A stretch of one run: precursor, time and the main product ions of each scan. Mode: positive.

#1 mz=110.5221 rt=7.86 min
Big peaks	88.005,87.004
Mid-size peaks	97.010,96.010,77.999,69.045
Small peaks	99.014,93.045,90.948,83.061,72.938,70.066,56.965

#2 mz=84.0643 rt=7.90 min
Big peaks	56.050

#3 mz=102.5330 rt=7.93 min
Big peaks	79.018,56.966
Mid-size peaks	88.024,70.013

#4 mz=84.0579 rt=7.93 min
Big peaks	84.056,56.050
Mid-size peaks	70.991
Small peaks	70.994,53.928

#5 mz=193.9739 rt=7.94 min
Big peaks	135.044
Mid-size peaks	107.049,58.066

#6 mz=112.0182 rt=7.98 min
Big peaks	98.008,89.002
Mid-size peaks	112.018
Small peaks	107.012,101.012,100.012,95.024,88.004,84.081,79.997,77.013,68.008,59.931,56.965

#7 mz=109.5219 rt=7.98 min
Big peaks	87.004
Mid-size peaks	96.010,77.999
Small peaks	98.014,93.045,90.948,86.007,72.938,69.045

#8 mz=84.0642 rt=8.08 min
Big peaks	56.050
Small peaks	71.885

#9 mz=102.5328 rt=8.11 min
Big peaks	79.018,56.965
Mid-size peaks	88.023
Small peaks	70.013,68.069

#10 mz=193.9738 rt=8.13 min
Big peaks	135.044
Mid-size peaks	107.049,58.066
Small peaks	176.070

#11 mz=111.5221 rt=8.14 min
Big peaks	97.010,89.002,88.005
Mid-size peaks	98.007
Small peaks	85.076,78.999,70.066,57.936,50.077

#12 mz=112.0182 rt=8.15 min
Big peaks	98.008,89.002
Mid-size peaks	112.018,100.011
Small peaks	101.012,97.010,88.005,79.997,70.066

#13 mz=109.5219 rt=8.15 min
Big peaks	87.004
Mid-size peaks	98.014,96.010,77.999,69.045
Small peaks	93.045,90.948,86.007,74.998,72.938

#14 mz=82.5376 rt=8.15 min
Big peaks	69.454,69.450,56.050

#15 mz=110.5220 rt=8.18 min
Big peaks	97.010,88.005,87.004
Mid-size peaks	96.010,77.999,69.045
Small peaks	99.014,93.045,78.999,72.938,70.066

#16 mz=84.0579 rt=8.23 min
Big peaks	84.056,56.050

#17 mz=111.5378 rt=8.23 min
Big peaks	98.008,97.010,89.002,88.005
Small peaks	107.013,100.015,78.999,70.921,70.066,57.935

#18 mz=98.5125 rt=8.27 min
Big peaks	57.045,56.965
Mid-size peaks	70.066,56.050

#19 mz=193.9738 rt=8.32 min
Big peaks	135.044
Mid-size peaks	107.049,58.066
Small peaks	176.070

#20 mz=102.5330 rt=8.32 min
Big peaks	79.018,56.965
Mid-size peaks	88.023,70.013
Small peaks	74.097,60.064

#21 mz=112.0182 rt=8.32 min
Big peaks	98.008,89.002
Mid-size peaks	112.018
Small peaks	107.013,101.011,100.014,97.010,88.005,79.997,59.931

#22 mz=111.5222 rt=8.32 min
Big peaks	97.010,89.002,88.005
Mid-size peaks	98.008
Small peaks	100.014,70.066

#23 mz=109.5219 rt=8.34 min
Big peaks	87.004
Mid-size peaks	98.014,96.010,77.999,69.045
Small peaks	93.045,90.948,86.007,74.998

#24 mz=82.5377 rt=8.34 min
Big peaks	69.615,56.050
Mid-size peaks	76.935,69.619

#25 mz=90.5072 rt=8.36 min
Big peaks	72.081
Small peaks	61.598,50.004

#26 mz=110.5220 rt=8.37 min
Big peaks	97.010,88.005,87.004
Mid-size peaks	77.999,69.045
Small peaks	106.015,99.014,96.009,93.045,90.948,83.061,79.000,72.938,70.066,57.935

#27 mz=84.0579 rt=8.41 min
Big peaks	84.056,56.050
Small peaks	51.959

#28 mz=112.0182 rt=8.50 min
Big peaks	112.018,98.008,89.002
Small peaks	107.013,100.012,97.010,88.005,84.081,79.997,70.066

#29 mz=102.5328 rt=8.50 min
Big peaks	79.018,56.966
Mid-size peaks	88.024,70.013
Small peaks	85.029,74.097,60.064,60.045,59.061,58.066

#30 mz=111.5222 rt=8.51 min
Big peaks	97.010,89.002,88.005
Mid-size peaks	98.007,70.066
Small peaks	106.015,100.014,78.999,57.936

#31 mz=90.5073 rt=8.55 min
Big peaks	72.081
Small peaks	86.914,70.066

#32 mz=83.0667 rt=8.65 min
Big peaks	56.050
Mid-size peaks	70.092
Small peaks	64.810,54.184

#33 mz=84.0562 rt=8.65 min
Big peaks	84.056,56.050
Mid-size peaks	57.054
Small peaks	63.011,55.910

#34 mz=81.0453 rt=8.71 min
Big peaks	81.045,54.035
Mid-size peaks	79.055
Small peaks	61.999

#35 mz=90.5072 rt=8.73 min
Big peaks	72.081
Mid-size peaks	71.896
Small peaks	65.039

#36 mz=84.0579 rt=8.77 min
Big peaks	84.056,56.050
Small peaks	65.998,57.054

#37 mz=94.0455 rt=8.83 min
Big peaks	71.030
Mid-size peaks	94.045,70.091
Small peaks	80.035,62.024,53.039

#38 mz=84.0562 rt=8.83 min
Big peaks	84.056,56.050
Mid-size peaks	57.054
Small peaks	52.003

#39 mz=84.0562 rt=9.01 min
Big peaks	84.056,57.054,56.050
Small peaks	60.079

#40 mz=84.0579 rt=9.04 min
Big peaks	84.056,57.054,56.050

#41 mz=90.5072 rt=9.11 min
Big peaks	72.081
Small peaks	73.029

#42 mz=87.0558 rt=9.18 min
Big peaks	70.066
Mid-size peaks	87.056,59.061
Small peaks	53.039

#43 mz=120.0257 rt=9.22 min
Big peaks	102.092
Mid-size peaks	103.054

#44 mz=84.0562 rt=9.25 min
Big peaks	84.056,57.054,56.050
Small peaks	71.020

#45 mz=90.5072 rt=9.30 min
Big peaks	72.081
Small peaks	72.045,66.064,56.962

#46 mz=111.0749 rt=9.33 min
Big peaks	97.010,88.005
Mid-size peaks	111.075,70.066
Small peaks	106.015,100.014,78.999,70.029

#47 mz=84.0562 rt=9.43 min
Big peaks	84.056,57.054,56.050

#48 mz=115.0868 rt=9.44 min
Big peaks	73.077,59.037,56.050
Mid-size peaks	115.087,82.053,72.081
Small peaks	98.060,97.084,97.076,97.040,94.954,75.906,73.040,70.066,69.071,67.030,59.061,55.055

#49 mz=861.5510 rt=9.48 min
Big peaks	415.175,163.112,107.049
Mid-size peaks	861.553,581.239,563.225,527.300,471.237,219.174,149.059,147.080,83.050
Small peaks	675.352,619.291,205.122,203.143,159.080,121.065

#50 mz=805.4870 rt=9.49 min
Big peaks	415.174,163.112,107.049
Mid-size peaks	563.227,527.301,471.237,149.060,147.080,83.050
Small peaks	731.415,675.351,619.290,581.237,267.123,219.174,205.122,159.080,121.065

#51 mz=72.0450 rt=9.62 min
Big peaks	72.045,55.055
Mid-size peaks	57.058,55.019
Small peaks	70.066,56.050,54.035,53.039

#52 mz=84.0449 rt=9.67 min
Big peaks	84.045,57.054,56.050

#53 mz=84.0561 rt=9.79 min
Big peaks	84.056,57.054,56.050
Small peaks	67.055,67.030

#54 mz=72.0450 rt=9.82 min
Big peaks	72.045,57.058,55.055
Mid-size peaks	55.019
Small peaks	70.066,56.050,54.035,53.039

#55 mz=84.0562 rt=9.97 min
Big peaks	84.056,57.054,56.050
Small peaks	67.055,67.030

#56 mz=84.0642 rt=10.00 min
Big peaks	84.064,57.054,56.050
Small peaks	67.055,67.030

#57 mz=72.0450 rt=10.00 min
Big peaks	72.045,57.058,55.055
Mid-size peaks	56.050,55.019
Small peaks	70.066,54.035,53.039

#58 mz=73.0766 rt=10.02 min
Big peaks	73.077,56.050

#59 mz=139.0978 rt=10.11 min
Big peaks	139.098,122.071,97.076
Mid-size peaks	112.087,98.072,98.048,97.064,96.081,94.065,80.050,70.066,69.045,57.045,56.050
Small peaks	121.076,96.056,71.061,55.055

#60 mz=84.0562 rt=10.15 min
Big peaks	84.056,57.054,56.050
Small peaks	67.055,67.030

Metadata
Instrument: Q Exactive Plus
This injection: material: backyard soil; setting: city: Midwest City; method: C18 reverse phase, positive mode, Q Exactive Plus; extract: methanol/dichloromethane/ethyl acetate/acetonitrile 1:1:1:1; state: OK
Data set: Universtiy of Oklahoma USA soils 2019
